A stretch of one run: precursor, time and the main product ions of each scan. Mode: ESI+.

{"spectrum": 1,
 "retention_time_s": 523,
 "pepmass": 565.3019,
 "peak_list": [[132.1029, 539], [137.1323, 494], [153.0255, 494], [165.0847, 505], [194.1220, 494], [237.1063, 494], [255.1484, 573], [256.2560, 999], [256.2815, 505], [315.1454, 494], [318.3068, 539], [333.2848, 472], [387.9717, 483], [393.2981, 472], [461.3454, 528], [503.3298, 516], [505.2841, 494], [525.3018, 539], [562.3901, 550], [563.2730, 516], [563.3806, 965], [563.4628, 516]]}

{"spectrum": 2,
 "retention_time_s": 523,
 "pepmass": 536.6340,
 "peak_list": [[125.1354, 437], [140.9885, 510], [163.0020, 468], [163.0787, 531], [165.0898, 468], [173.1232, 479], [191.1056, 500], [194.1220, 468], [205.1362, 479], [212.0580, 500], [213.0727, 999], [218.1178, 479], [236.1235, 479], [277.1291, 718], [281.0861, 437], [286.3060, 666], [316.3549, 531], [321.3090, 437], [365.2243, 489], [376.3383, 437], [467.2595, 708], [477.2377, 500]]}

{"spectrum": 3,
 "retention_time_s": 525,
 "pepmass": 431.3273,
 "peak_list": [[123.0419, 451], [178.0755, 633], [207.1098, 524], [223.0890, 536], [225.0375, 585], [241.1185, 695], [261.1432, 536], [273.2188, 439], [332.1942, 512], [346.2332, 463], [347.2191, 463], [365.1770, 439], [365.2325, 536], [369.2236, 500], [373.2310, 633], [389.2480, 439], [405.1629, 475], [407.2442, 719], [413.2960, 463], [414.3014, 999], [429.2929, 585], [431.3227, 804]]}

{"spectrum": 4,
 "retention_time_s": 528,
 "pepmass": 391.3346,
 "peak_list": [[107.0883, 259], [119.0850, 241], [123.0377, 288], [123.0808, 546], [124.0820, 247], [149.0236, 311], [151.0495, 288], [161.1316, 452], [167.0824, 264], [169.0977, 259], [179.1466, 458], [211.1137, 241], [235.0628, 294], [249.0958, 241], [309.2050, 241], [333.1640, 253], [335.2591, 793], [337.2563, 253], [347.1900, 253], [359.2986, 288], [389.2476, 999], [389.3076, 347]]}

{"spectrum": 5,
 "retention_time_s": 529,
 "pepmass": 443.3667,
 "peak_list": [[105.0344, 207], [123.1172, 218], [138.0639, 202], [146.1078, 207], [169.0175, 202], [179.1478, 279], [191.1794, 229], [213.1574, 240], [230.9522, 202], [233.1230, 251], [257.2216, 224], [267.1148, 202], [329.1571, 235], [335.3218, 207], [339.2440, 224], [343.9083, 202], [375.3057, 218], [384.7939, 257], [401.2509, 393], [441.3226, 393], [441.3589, 999], [441.4138, 229]]}

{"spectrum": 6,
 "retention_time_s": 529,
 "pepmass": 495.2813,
 "peak_list": [[83.8896, 737], [99.0815, 901], [124.0466, 770], [155.0088, 639], [171.8369, 721], [172.1176, 704], [177.1608, 999], [205.1957, 655], [211.0734, 818], [215.1791, 671], [226.9473, 655], [237.1243, 688], [242.2796, 721], [255.0081, 786], [264.2666, 688], [286.3052, 704], [314.8693, 639], [322.2475, 737], [358.3056, 704], [363.2978, 688], [450.4866, 639], [482.2853, 655]]}

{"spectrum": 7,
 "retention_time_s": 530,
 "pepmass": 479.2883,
 "peak_list": [[125.0573, 459], [134.1096, 449], [135.0054, 551], [159.1119, 449], [254.2833, 653], [254.3125, 673], [256.2651, 428], [265.1410, 551], [299.1872, 449], [305.1901, 459], [313.9200, 428], [366.1867, 622], [377.1451, 418], [393.2580, 490], [421.2864, 428], [421.3273, 571], [441.1780, 428], [447.4333, 592], [449.2750, 490], [464.5139, 989], [477.3276, 551], [477.3647, 999]]}

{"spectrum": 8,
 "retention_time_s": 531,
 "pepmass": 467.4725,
 "peak_list": [[111.0459, 223], [113.0008, 245], [123.0400, 236], [123.0842, 236], [132.0935, 254], [173.1255, 232], [208.1698, 219], [226.1892, 227], [239.2182, 334], [240.2653, 415], [352.9475, 312], [432.4262, 277], [433.4256, 406], [437.1904, 205], [447.1974, 201], [449.4478, 999], [450.4326, 754], [451.4366, 486], [452.9273, 201], [464.2991, 250], [464.3806, 232], [465.3058, 272]]}

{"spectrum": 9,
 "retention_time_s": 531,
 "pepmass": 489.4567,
 "peak_list": [[122.0925, 289], [132.1050, 252], [137.0529, 263], [158.9638, 242], [159.9742, 315], [168.9556, 221], [195.0629, 237], [234.1972, 284], [263.1257, 273], [275.2333, 231], [315.1696, 447], [335.1982, 258], [349.1661, 242], [361.1553, 279], [378.1889, 242], [417.2102, 242], [417.2540, 300], [418.2158, 226], [460.3875, 247], [487.3313, 247], [487.3421, 247], [487.3723, 999]]}

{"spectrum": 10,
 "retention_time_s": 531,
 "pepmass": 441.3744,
 "peak_list": [[105.0713, 824], [110.1041, 947], [111.0417, 806], [121.1027, 736], [135.1165, 701], [137.0598, 701], [137.1041, 859], [153.0524, 701], [159.1119, 789], [162.1262, 736], [164.1472, 859], [181.0497, 771], [215.1732, 824], [217.1572, 789], [219.1739, 999], [220.7739, 806], [252.0892, 719], [267.7856, 771], [291.1923, 806], [299.1424, 719], [357.2720, 719], [377.3191, 859]]}

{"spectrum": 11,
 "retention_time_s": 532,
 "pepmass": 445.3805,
 "peak_list": [[107.0488, 646], [128.1159, 707], [137.0735, 597], [137.1295, 524], [141.0518, 500], [159.0689, 548], [162.1005, 621], [172.1132, 524], [214.2686, 488], [233.1136, 512], [242.9332, 621], [250.1112, 512], [285.0027, 573], [333.2509, 561], [334.2908, 524], [335.1648, 646], [344.2734, 500], [371.2268, 695], [385.1734, 573], [401.3418, 475], [439.3270, 621], [443.3449, 999]]}

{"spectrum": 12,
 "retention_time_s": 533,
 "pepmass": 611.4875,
 "peak_list": [[107.0840, 670], [109.1020, 631], [111.0771, 644], [157.1026, 855], [171.9330, 946], [173.1304, 618], [185.1348, 657], [205.0841, 828], [221.1877, 762], [251.0890, 815], [277.2176, 946], [281.0516, 841], [285.1305, 631], [297.2002, 710], [297.2350, 644], [308.1529, 999], [367.1997, 736], [375.2065, 631], [487.2801, 657], [509.5359, 657], [609.3693, 697], [611.4807, 736]]}

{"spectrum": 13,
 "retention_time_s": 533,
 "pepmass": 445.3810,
 "peak_list": [[53.9538, 574], [109.0727, 723], [111.0689, 654], [113.0600, 918], [120.9165, 586], [158.9625, 769], [161.1519, 735], [167.0490, 516], [201.0513, 493], [210.0855, 551], [274.2105, 551], [278.0703, 528], [286.3084, 493], [326.1895, 505], [335.2782, 574], [358.8159, 608], [361.2216, 551], [362.2247, 482], [369.3009, 516], [390.2008, 505], [414.4306, 516], [443.3600, 999]]}

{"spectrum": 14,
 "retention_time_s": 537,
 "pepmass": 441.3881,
 "peak_list": [[109.0634, 925], [137.0364, 641], [137.0585, 999], [137.1003, 506], [141.0496, 567], [153.0546, 987], [155.0631, 641], [157.0497, 679], [175.0423, 629], [181.0491, 592], [181.1620, 530], [191.0088, 567], [191.1711, 679], [205.1955, 530], [212.0690, 666], [215.1788, 888], [217.1922, 530], [219.1737, 530], [267.2091, 518], [328.2668, 506], [409.3126, 518], [422.3937, 506]]}

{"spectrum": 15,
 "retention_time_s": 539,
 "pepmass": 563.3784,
 "peak_list": [[133.0976, 473], [139.1126, 392], [151.0817, 392], [158.9666, 401], [179.0689, 999], [180.0738, 401], [198.0798, 464], [226.9527, 669], [235.1336, 482], [251.1267, 419], [360.2924, 428], [369.1411, 473], [448.2789, 491], [482.4041, 482], [503.2498, 562], [503.3277, 669], [543.3768, 419], [560.4004, 972], [561.3130, 517], [561.3613, 571], [561.3990, 704], [561.4408, 580]]}

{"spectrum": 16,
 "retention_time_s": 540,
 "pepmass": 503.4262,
 "peak_list": [[121.1029, 631], [179.1056, 475], [194.1275, 456], [214.2520, 427], [237.1136, 446], [239.0872, 611], [297.1393, 417], [319.1898, 504], [331.1589, 437], [339.2192, 504], [349.1704, 553], [397.2274, 417], [415.3952, 514], [425.3494, 437], [430.3101, 417], [441.3852, 427], [445.2686, 524], [446.2643, 437], [500.5562, 427], [501.3372, 796], [501.3933, 999], [501.4330, 592]]}

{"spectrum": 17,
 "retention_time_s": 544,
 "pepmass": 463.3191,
 "peak_list": [[58.9993, 728], [149.0993, 711], [150.1242, 745], [194.0887, 762], [226.9534, 728], [231.1403, 677], [234.1244, 677], [248.2490, 694], [301.1497, 880], [329.2347, 796], [351.1891, 745], [363.2831, 694], [367.2124, 999], [367.3154, 677], [373.3364, 677], [375.2348, 711], [389.2468, 864], [413.1844, 779], [423.2747, 728], [461.2555, 677], [461.2972, 728], [461.3758, 830]]}

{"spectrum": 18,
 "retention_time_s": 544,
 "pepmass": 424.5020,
 "peak_list": [[105.0653, 618], [107.0864, 605], [112.1373, 605], [112.9962, 999], [115.0775, 946], [123.0813, 552], [145.0994, 657], [146.0672, 592], [148.0803, 644], [169.0257, 684], [172.2052, 552], [181.0837, 565], [182.9618, 657], [191.0835, 592], [203.1058, 894], [203.1398, 605], [231.2130, 565], [265.1640, 631], [292.2329, 723], [307.2524, 736], [340.2390, 579], [360.2092, 592]]}

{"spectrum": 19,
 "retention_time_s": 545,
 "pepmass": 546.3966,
 "peak_list": [[66.0666, 393], [123.0380, 573], [135.0010, 409], [137.0593, 999], [165.0547, 508], [183.0682, 957], [194.1303, 418], [208.1431, 393], [243.0675, 426], [291.2267, 450], [293.1755, 434], [305.1175, 393], [376.1879, 475], [377.2505, 393], [389.3416, 418], [445.2462, 393], [471.2562, 426], [487.3828, 540], [489.3134, 622], [543.4390, 917], [544.3970, 622], [544.4379, 925]]}

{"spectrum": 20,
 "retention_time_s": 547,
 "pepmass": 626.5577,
 "peak_list": [[95.0870, 201], [109.0999, 209], [112.0825, 213], [121.1051, 229], [181.1598, 233], [233.0780, 205], [242.1158, 258], [280.1557, 311], [283.1888, 999], [284.1990, 348], [293.1717, 368], [312.2196, 332], [402.7564, 225], [463.3000, 270], [464.2955, 201], [510.5491, 303], [511.2554, 250], [559.3829, 221], [561.4022, 274], [589.1492, 205], [599.6353, 201], [624.5278, 237]]}

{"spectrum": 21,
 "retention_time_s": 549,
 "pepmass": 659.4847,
 "peak_list": [[236.0556, 424], [269.1606, 669], [292.1539, 546], [296.1478, 462], [333.2802, 443], [361.3273, 424], [365.2346, 462], [367.6845, 452], [465.3358, 999], [466.3395, 433], [477.3260, 546], [487.3815, 433], [528.1918, 452], [534.4938, 575], [535.4939, 763], [547.2851, 471], [577.4473, 575], [578.4630, 716], [597.2527, 424], [599.4393, 792], [600.4446, 707], [657.4997, 839]]}

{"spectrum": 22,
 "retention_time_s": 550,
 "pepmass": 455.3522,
 "peak_list": [[111.0436, 172], [118.0597, 183], [127.1153, 162], [135.0433, 183], [135.1162, 162], [151.1497, 176], [153.0537, 999], [171.0685, 248], [173.0853, 176], [189.0132, 187], [196.0728, 172], [207.2245, 162], [213.1310, 172], [234.8459, 155], [275.1912, 169], [277.1314, 162], [357.1810, 180], [408.2940, 158], [413.2662, 205], [427.7195, 155], [452.4351, 155], [453.3237, 172]]}

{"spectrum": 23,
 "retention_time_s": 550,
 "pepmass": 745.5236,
 "peak_list": [[165.1019, 586], [181.0707, 692], [184.0724, 653], [207.1156, 759], [226.9453, 999], [227.2105, 586], [251.1194, 586], [251.1920, 586], [272.1606, 599], [289.1439, 626], [291.1713, 626], [307.1780, 639], [320.9547, 613], [331.2083, 666], [393.2492, 653], [446.2752, 666], [492.3457, 613], [610.8018, 759], [611.4808, 692], [649.4885, 613], [666.5202, 613], [742.4702, 692]]}

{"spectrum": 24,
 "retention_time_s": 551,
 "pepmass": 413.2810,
 "peak_list": [[109.1012, 355], [121.0678, 244], [121.0963, 285], [123.1150, 347], [143.0925, 210], [161.0962, 520], [161.1244, 227], [167.0725, 206], [169.0852, 235], [171.0002, 743], [175.1098, 508], [189.0132, 223], [189.0903, 859], [229.1698, 206], [275.1611, 206], [289.2160, 206], [301.1417, 999], [301.3121, 231], [302.1452, 227], [397.3463, 206], [411.3398, 945], [411.4765, 433]]}

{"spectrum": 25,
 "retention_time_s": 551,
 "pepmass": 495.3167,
 "peak_list": [[111.0796, 344], [121.0700, 353], [135.1190, 369], [149.0410, 336], [158.9665, 999], [165.1256, 369], [169.0153, 353], [175.0928, 369], [185.9841, 344], [195.0576, 369], [213.1521, 386], [215.1472, 412], [226.9504, 420], [228.9608, 386], [233.1117, 437], [270.9579, 344], [343.1344, 336], [386.2290, 353], [428.3058, 394], [493.2748, 546], [493.3347, 336], [493.3957, 336]]}

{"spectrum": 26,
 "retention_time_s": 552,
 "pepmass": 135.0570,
 "peak_list": [[106.0637, 999], [107.0576, 410], [107.0721, 290], [119.0614, 256], [120.0827, 777], [121.0907, 666], [132.0663, 393]]}

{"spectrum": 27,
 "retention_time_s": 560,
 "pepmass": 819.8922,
 "peak_list": [[227.9587, 20], [357.2495, 20], [391.2836, 104], [392.2879, 37], [413.2675, 39], [414.2642, 23], [429.2329, 22], [435.1910, 21], [438.4984, 43], [439.5158, 26], [451.3730, 48], [480.2533, 26], [480.5094, 32], [482.2672, 22], [482.5292, 999], [483.5322, 491], [484.5356, 111], [486.3558, 129], [487.3554, 47], [817.5513, 27]]}

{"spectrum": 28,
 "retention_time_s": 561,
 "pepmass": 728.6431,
 "peak_list": [[95.0869, 34], [279.1603, 57], [335.1839, 50], [343.2046, 56], [349.3747, 39], [361.2159, 65], [362.2115, 69], [363.2800, 35], [379.2402, 37], [388.2436, 51], [389.2478, 47], [391.2818, 999], [391.4596, 35], [392.2853, 306], [393.2846, 129], [395.1788, 38], [396.3998, 64], [397.2374, 34], [421.2198, 35], [501.4021, 36], [665.4281, 37], [726.4998, 51]]}

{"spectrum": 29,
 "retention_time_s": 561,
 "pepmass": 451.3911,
 "peak_list": [[100.0786, 214], [114.0911, 999], [114.9088, 224], [117.0738, 251], [123.0467, 246], [137.0553, 214], [189.0228, 219], [191.1769, 315], [205.1958, 214], [265.1089, 235], [269.1783, 240], [277.1024, 219], [295.0123, 224], [323.1845, 224], [338.3455, 251], [355.2061, 240], [382.2142, 240], [391.2290, 219], [413.2791, 219], [448.3015, 224], [449.2509, 278], [449.2744, 326]]}

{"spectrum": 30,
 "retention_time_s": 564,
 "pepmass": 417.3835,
 "peak_list": [[91.0546, 611], [125.0170, 686], [149.0162, 656], [199.0972, 626], [202.1277, 805], [205.1126, 626], [261.1144, 626], [267.1438, 745], [277.1480, 999], [284.1466, 656], [284.2976, 626], [293.1371, 626], [305.2038, 611], [317.1721, 626], [319.1424, 611], [357.3052, 611], [359.2491, 984], [360.2436, 671], [373.3044, 835], [415.2071, 850], [415.2733, 969], [415.3585, 656]]}

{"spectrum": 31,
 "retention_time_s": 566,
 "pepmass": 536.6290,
 "peak_list": [[90.9862, 572], [95.0847, 539], [140.1501, 550], [158.9659, 527], [167.0744, 729], [180.7949, 494], [191.1818, 584], [225.1868, 494], [282.3174, 527], [284.2978, 999], [286.3048, 763], [433.2819, 505], [442.2016, 516], [449.2315, 539], [455.2842, 640], [469.3205, 684], [473.4387, 516], [481.2672, 494], [503.4303, 494], [520.5818, 786], [533.3588, 662], [534.4136, 752]]}

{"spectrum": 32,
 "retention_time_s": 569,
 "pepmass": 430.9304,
 "peak_list": [[97.1003, 169], [137.1274, 173], [152.0812, 277], [158.9620, 520], [160.9801, 219], [177.1263, 190], [184.1642, 178], [195.0894, 182], [195.1156, 178], [197.1505, 178], [219.8757, 186], [226.9517, 999], [251.1311, 194], [319.2389, 227], [361.2595, 190], [375.3344, 173], [391.2986, 210], [393.1670, 281], [414.3555, 277], [428.2905, 190], [429.3129, 359], [429.3680, 235]]}

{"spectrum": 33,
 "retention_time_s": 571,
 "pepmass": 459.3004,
 "peak_list": [[97.0283, 531], [123.1150, 607], [134.0358, 607], [137.0971, 594], [143.0851, 531], [163.0728, 544], [187.0302, 569], [191.0073, 582], [193.0831, 898], [211.1543, 619], [212.1040, 544], [225.1842, 594], [226.9499, 607], [243.2097, 696], [251.1325, 569], [285.2149, 569], [299.2421, 557], [340.3044, 594], [457.2409, 557], [457.3229, 898], [457.4057, 544], [459.3059, 999]]}

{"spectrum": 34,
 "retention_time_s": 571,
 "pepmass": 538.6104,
 "peak_list": [[107.0822, 74], [121.1026, 77], [151.1450, 133], [193.0831, 74], [205.1870, 75], [219.1002, 75], [268.9299, 74], [279.1234, 75], [281.2256, 85], [282.3192, 122], [294.1784, 82], [329.2522, 83], [331.1473, 74], [345.3125, 77], [347.0270, 75], [389.2186, 78], [493.5546, 126], [495.2635, 112], [495.3144, 98], [497.2742, 90], [520.5790, 178], [536.6097, 999]]}

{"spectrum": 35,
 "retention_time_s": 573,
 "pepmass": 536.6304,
 "peak_list": [[109.1015, 505], [120.9689, 484], [129.9846, 484], [130.1583, 474], [137.0619, 505], [151.1434, 535], [192.1133, 464], [261.1884, 464], [277.2541, 474], [284.2938, 525], [303.3009, 454], [307.1816, 454], [352.3937, 484], [389.3712, 454], [451.2168, 454], [492.5415, 454], [493.5575, 949], [495.2514, 999], [520.5851, 827], [521.4205, 484], [521.8842, 525], [533.8282, 515]]}

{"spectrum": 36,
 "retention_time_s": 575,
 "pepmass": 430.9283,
 "peak_list": [[155.1079, 186], [158.9637, 513], [191.0090, 156], [193.0888, 178], [217.0811, 163], [222.9678, 182], [226.9522, 999], [227.9647, 204], [234.0755, 186], [257.0943, 178], [317.2543, 178], [319.1942, 189], [333.2408, 171], [372.2946, 175], [374.2018, 160], [375.2682, 175], [391.2910, 160], [428.3246, 167], [429.1543, 264], [429.2537, 293], [429.2870, 379], [429.3691, 501]]}

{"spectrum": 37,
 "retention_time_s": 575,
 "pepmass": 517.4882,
 "peak_list": [[125.1152, 360], [167.1058, 306], [250.1454, 682], [269.1390, 289], [278.1400, 409], [313.1659, 257], [314.8447, 251], [317.2933, 251], [362.2710, 257], [368.8654, 295], [403.3114, 349], [408.2730, 497], [419.2388, 246], [437.2905, 251], [461.4003, 257], [484.7976, 338], [514.5424, 546], [515.2567, 267], [515.3613, 573], [515.4124, 748], [515.4256, 999], [515.5458, 360]]}

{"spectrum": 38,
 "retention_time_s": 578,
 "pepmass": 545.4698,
 "peak_list": [[104.9935, 246], [109.0974, 358], [135.1162, 255], [179.1022, 237], [207.1414, 214], [211.1279, 209], [223.1100, 246], [226.9585, 204], [277.2242, 228], [281.1383, 214], [291.1611, 390], [319.1907, 228], [331.2989, 344], [420.2852, 246], [458.4372, 348], [481.2593, 590], [485.4364, 279], [501.3204, 218], [525.4334, 232], [527.4466, 432], [528.4495, 274], [543.4419, 999]]}

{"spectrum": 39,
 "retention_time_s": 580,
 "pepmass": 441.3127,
 "peak_list": [[112.1180, 120], [113.0029, 142], [123.0773, 123], [124.0508, 142], [140.0396, 145], [152.1743, 112], [155.1076, 114], [161.0961, 128], [165.1276, 114], [169.0164, 120], [189.1728, 137], [193.1879, 117], [195.0570, 112], [232.2060, 117], [309.1478, 140], [339.1447, 128], [387.1632, 142], [409.7796, 112], [422.3771, 162], [438.5027, 999], [439.3480, 123], [439.5046, 868]]}

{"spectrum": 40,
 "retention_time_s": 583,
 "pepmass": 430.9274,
 "peak_list": [[113.0596, 190], [139.1175, 169], [158.9612, 483], [159.0761, 169], [163.1459, 165], [167.0278, 165], [179.1072, 202], [193.0824, 182], [223.0530, 173], [226.9478, 999], [227.9562, 207], [234.1505, 169], [237.1049, 240], [261.1492, 173], [291.1062, 173], [359.1812, 186], [361.2085, 182], [371.1723, 173], [398.8174, 198], [428.2251, 231], [429.2401, 256], [429.3005, 165]]}

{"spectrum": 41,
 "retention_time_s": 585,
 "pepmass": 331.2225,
 "peak_list": [[108.0834, 870], [157.1047, 999], [164.1191, 925], [198.9908, 203], [219.8698, 592], [224.0865, 333], [233.0806, 629], [255.1097, 722], [255.1574, 740], [266.1757, 685], [275.0912, 758], [275.7056, 315], [276.2313, 389], [276.2743, 277], [276.8867, 425], [277.3373, 259], [329.2052, 574]]}

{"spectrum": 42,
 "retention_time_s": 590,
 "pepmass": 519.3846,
 "peak_list": [[124.0507, 68], [137.1294, 70], [165.0891, 68], [289.1437, 76], [295.1129, 228], [296.1244, 106], [312.8867, 74], [333.2055, 81], [363.2816, 74], [387.2686, 73], [392.4087, 81], [407.2403, 999], [408.2464, 123], [438.8346, 70], [457.3056, 74], [481.2486, 96], [503.3901, 73], [516.4512, 155], [517.3455, 216], [517.4052, 182], [517.4210, 138], [517.4333, 152]]}

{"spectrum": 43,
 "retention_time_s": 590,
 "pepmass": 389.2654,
 "peak_list": [[91.0527, 602], [106.0710, 646], [123.0787, 676], [123.1148, 676], [135.1207, 617], [148.1112, 602], [149.0282, 676], [150.0858, 617], [152.1398, 676], [165.0814, 573], [181.0814, 661], [207.1384, 602], [221.0721, 558], [237.1389, 588], [259.2521, 999], [261.1785, 588], [267.2151, 690], [289.1741, 602], [322.2752, 602], [372.3318, 676], [378.8196, 808], [387.1988, 602]]}

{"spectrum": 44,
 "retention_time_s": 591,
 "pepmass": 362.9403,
 "peak_list": [[158.9644, 165], [194.0823, 116], [195.0568, 122], [200.1122, 116], [207.1313, 122], [226.9494, 332], [233.1135, 111], [235.1387, 142], [246.8638, 153], [271.1402, 114], [275.2359, 114], [276.1613, 131], [277.0186, 116], [291.1841, 145], [305.1753, 116], [305.7493, 111], [308.1449, 131], [316.2685, 145], [361.1668, 111], [361.2285, 871], [361.2708, 999], [361.3398, 128]]}

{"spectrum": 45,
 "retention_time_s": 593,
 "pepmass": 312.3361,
 "peak_list": [[105.0751, 338], [121.0959, 647], [148.1161, 676], [149.1328, 632], [167.0822, 647], [186.9102, 206], [189.8413, 323], [198.2219, 676], [210.1198, 162], [266.2954, 500], [294.1472, 544], [294.3076, 676], [295.3055, 456], [298.8424, 999]]}

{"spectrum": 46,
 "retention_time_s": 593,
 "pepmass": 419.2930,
 "peak_list": [[100.9663, 626], [134.0310, 494], [149.0208, 999], [150.0308, 590], [151.0371, 626], [153.0914, 506], [155.1125, 650], [171.0598, 554], [173.0518, 590], [191.1792, 506], [225.1362, 614], [235.0870, 530], [237.1146, 674], [260.1857, 518], [274.1640, 879], [293.1450, 590], [294.0277, 542], [361.2224, 530], [363.2363, 494], [375.1893, 482], [417.2894, 530], [417.3425, 626]]}

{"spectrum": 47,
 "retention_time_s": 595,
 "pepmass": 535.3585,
 "peak_list": [[125.0950, 115], [150.0629, 113], [254.2853, 344], [265.1082, 134], [282.3103, 281], [320.2173, 129], [353.2463, 115], [407.2433, 113], [448.3847, 118], [449.2350, 155], [459.3988, 131], [473.3788, 182], [492.2888, 127], [492.5488, 999], [493.5506, 295], [497.3689, 129], [501.2719, 111], [532.1238, 141], [533.3270, 143], [533.3900, 217], [533.4393, 208], [535.3510, 309]]}

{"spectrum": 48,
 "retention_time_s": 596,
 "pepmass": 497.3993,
 "peak_list": [[116.0811, 171], [158.9627, 816], [165.0898, 196], [172.1112, 320], [173.1022, 200], [181.0500, 350], [182.0546, 187], [210.9928, 175], [213.0999, 191], [226.9524, 258], [301.8652, 204], [309.1708, 171], [336.1396, 212], [363.2528, 187], [383.2248, 208], [455.3093, 279], [457.3313, 171], [479.4622, 187], [494.5651, 999], [494.6601, 221], [495.3425, 395], [495.5669, 866]]}

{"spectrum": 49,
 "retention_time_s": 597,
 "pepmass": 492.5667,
 "peak_list": [[90.9768, 450], [109.0996, 500], [112.1180, 450], [113.1298, 450], [129.0685, 450], [134.9821, 549], [163.0796, 480], [181.0441, 440], [193.0829, 929], [209.0394, 450], [270.3167, 659], [286.7192, 470], [291.2293, 450], [383.2169, 779], [389.3204, 529], [446.3640, 440], [461.3184, 500], [489.3057, 590], [489.3939, 699], [490.3115, 909], [490.4226, 770], [490.5329, 999]]}

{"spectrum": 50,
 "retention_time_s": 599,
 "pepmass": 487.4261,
 "peak_list": [[111.0436, 687], [113.0535, 562], [158.9619, 700], [191.0667, 575], [209.0537, 662], [223.0892, 587], [263.1607, 550], [275.2328, 562], [277.0685, 599], [280.9987, 562], [286.2979, 624], [319.2348, 562], [377.2340, 599], [382.2249, 637], [407.2933, 724], [417.2346, 575], [417.3253, 550], [427.2587, 687], [427.3517, 862], [429.3376, 687], [484.5339, 849], [485.3872, 999]]}

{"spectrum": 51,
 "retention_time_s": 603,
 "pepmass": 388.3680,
 "peak_list": [[97.9986, 690], [148.0726, 726], [151.1449, 781], [158.0289, 781], [165.0558, 672], [169.0821, 690], [193.0884, 726], [212.1414, 836], [215.1670, 781], [221.1079, 745], [234.9406, 763], [241.2548, 726], [251.0534, 763], [276.1219, 981], [277.1415, 818], [283.2215, 690], [287.1979, 745], [289.1237, 999], [295.1826, 926], [321.2117, 818], [331.1578, 690], [333.1726, 745]]}

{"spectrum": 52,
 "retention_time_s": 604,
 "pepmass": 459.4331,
 "peak_list": [[109.1018, 474], [134.9807, 575], [136.1224, 434], [158.9588, 414], [165.9653, 434], [175.1558, 414], [184.8861, 424], [191.0093, 515], [207.1046, 444], [247.0865, 434], [301.1420, 454], [305.1471, 494], [306.1992, 404], [307.2275, 535], [334.2915, 404], [367.3123, 666], [401.2473, 414], [419.2870, 414], [440.2796, 404], [457.2893, 999], [457.3545, 616], [457.3924, 424]]}

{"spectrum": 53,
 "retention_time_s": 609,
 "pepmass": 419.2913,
 "peak_list": [[118.0509, 391], [142.0569, 516], [147.1172, 374], [181.0866, 449], [182.1783, 383], [218.0490, 383], [223.0294, 374], [249.1468, 408], [277.1362, 458], [291.2286, 524], [293.1270, 408], [300.1888, 374], [305.1403, 374], [331.2260, 374], [349.1835, 408], [361.2318, 433], [375.2097, 374], [417.2217, 999], [417.2711, 516], [417.3011, 583], [417.3382, 383], [417.3712, 599]]}

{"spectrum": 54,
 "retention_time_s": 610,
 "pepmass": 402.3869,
 "peak_list": [[105.0709, 221], [109.1104, 211], [119.0847, 437], [132.0808, 456], [133.0233, 245], [150.0908, 999], [151.0940, 452], [153.0528, 480], [172.8014, 207], [195.0606, 211], [199.1182, 226], [219.1411, 336], [241.0766, 216], [242.0231, 202], [261.0803, 202], [265.0963, 207], [289.1385, 235], [292.1653, 216], [306.1513, 207], [313.2089, 235], [345.2299, 216], [373.1869, 240]]}

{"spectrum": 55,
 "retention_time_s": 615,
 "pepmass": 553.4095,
 "peak_list": [[109.0979, 56], [215.1357, 59], [226.9492, 62], [254.2807, 71], [263.1956, 85], [312.1728, 60], [313.1810, 999], [314.1809, 196], [315.1771, 96], [416.2672, 55], [440.4518, 63], [482.2871, 75], [483.2707, 70], [486.2939, 49], [493.5785, 49], [535.5469, 49], [550.6284, 759], [551.2331, 49], [551.2786, 92], [551.3575, 222], [551.6324, 612], [551.6866, 61]]}

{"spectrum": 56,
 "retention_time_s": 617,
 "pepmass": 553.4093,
 "peak_list": [[123.0822, 47], [124.0978, 36], [144.9892, 34], [158.9624, 48], [169.0567, 36], [179.1056, 36], [254.2862, 40], [263.1904, 69], [264.2007, 79], [312.1769, 52], [313.1801, 999], [314.1841, 306], [315.1735, 67], [359.2805, 35], [464.7287, 38], [466.5595, 37], [494.5815, 44], [550.6271, 565], [550.6835, 49], [550.8824, 36], [551.3546, 107], [551.6323, 348]]}

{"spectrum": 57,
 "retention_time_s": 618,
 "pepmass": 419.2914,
 "peak_list": [[137.1323, 376], [162.1290, 403], [164.9185, 385], [194.0859, 367], [207.1021, 504], [225.1399, 532], [237.1553, 403], [247.1025, 367], [270.8465, 458], [285.1382, 385], [306.2067, 394], [307.1144, 376], [317.2086, 412], [323.2240, 367], [329.1950, 541], [330.1997, 440], [345.2429, 376], [349.1852, 422], [359.2144, 394], [377.2732, 422], [417.2496, 651], [417.2954, 999]]}

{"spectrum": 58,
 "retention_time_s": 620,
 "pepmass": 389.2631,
 "peak_list": [[125.0218, 592], [149.0240, 453], [149.0555, 511], [153.0993, 441], [166.0809, 441], [178.9857, 639], [204.0884, 430], [216.0971, 476], [223.0632, 476], [251.1235, 395], [277.1920, 523], [279.1040, 395], [293.1421, 395], [321.1698, 441], [331.1081, 488], [331.1924, 825], [333.2023, 999], [372.2473, 674], [383.1333, 720], [387.1448, 488], [387.2307, 418], [387.2362, 581]]}

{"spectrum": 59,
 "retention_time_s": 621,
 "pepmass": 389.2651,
 "peak_list": [[92.8967, 626], [125.0304, 999], [135.1232, 626], [137.0294, 762], [151.1473, 609], [185.0916, 779], [188.9868, 864], [211.9704, 626], [235.1268, 677], [249.1114, 660], [251.0944, 846], [254.9855, 796], [261.1499, 812], [277.1382, 762], [278.0900, 745], [289.1407, 643], [299.7895, 711], [329.1941, 677], [346.2522, 728], [377.6588, 694], [387.1594, 626], [387.2330, 948]]}

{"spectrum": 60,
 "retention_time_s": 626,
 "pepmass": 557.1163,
 "peak_list": [[123.0404, 503], [123.0846, 309], [158.9614, 297], [197.0813, 369], [216.9256, 418], [219.1393, 297], [226.9484, 394], [252.1216, 297], [254.2850, 424], [322.2021, 303], [357.2957, 285], [371.3208, 285], [438.3037, 321], [465.9575, 279], [499.3627, 279], [501.4548, 297], [545.3522, 285], [554.3740, 400], [554.8752, 279], [555.3371, 327], [555.4263, 297], [555.4737, 999]]}

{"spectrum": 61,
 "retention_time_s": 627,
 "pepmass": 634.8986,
 "peak_list": [[125.0197, 111], [137.1113, 106], [153.0526, 103], [158.9627, 418], [193.1167, 150], [205.0364, 103], [226.9510, 999], [231.2130, 106], [258.2704, 111], [311.9136, 103], [341.1575, 118], [352.1783, 138], [353.1538, 130], [362.9200, 133], [362.9570, 135], [377.2694, 113], [561.3822, 121], [575.1987, 108], [582.4532, 121], [631.5151, 204], [632.5181, 111], [632.5544, 123]]}

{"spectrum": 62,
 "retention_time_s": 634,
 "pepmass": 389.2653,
 "peak_list": [[61.0670, 359], [122.0592, 343], [123.0375, 336], [149.0258, 586], [161.0581, 398], [221.1521, 320], [228.1444, 383], [235.1310, 304], [273.1728, 351], [275.7348, 359], [277.1180, 500], [283.1442, 336], [285.1404, 312], [287.1470, 359], [294.0959, 312], [297.1724, 359], [333.1780, 328], [335.1755, 312], [342.7497, 351], [371.0924, 336], [373.2195, 320], [387.2239, 999]]}

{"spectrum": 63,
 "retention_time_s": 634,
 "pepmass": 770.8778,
 "peak_list": [[158.9597, 191], [179.0995, 124], [184.0711, 203], [194.7984, 121], [226.9513, 999], [237.1145, 112], [268.2541, 112], [291.1949, 136], [294.9438, 201], [307.0818, 159], [359.8792, 112], [362.9265, 565], [405.2672, 117], [430.9109, 345], [439.0682, 117], [494.5696, 263], [495.5771, 149], [499.4370, 119], [509.3604, 119], [701.4994, 119], [768.6619, 126], [768.7241, 117]]}

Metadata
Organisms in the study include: Acropora, Porites
Instrument: maXis
Material: coral or algae tissue disc
Setting: Vostok island
Transect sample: E
Extract: 70% methanol
Method: maXis qTOF positive mode
Title: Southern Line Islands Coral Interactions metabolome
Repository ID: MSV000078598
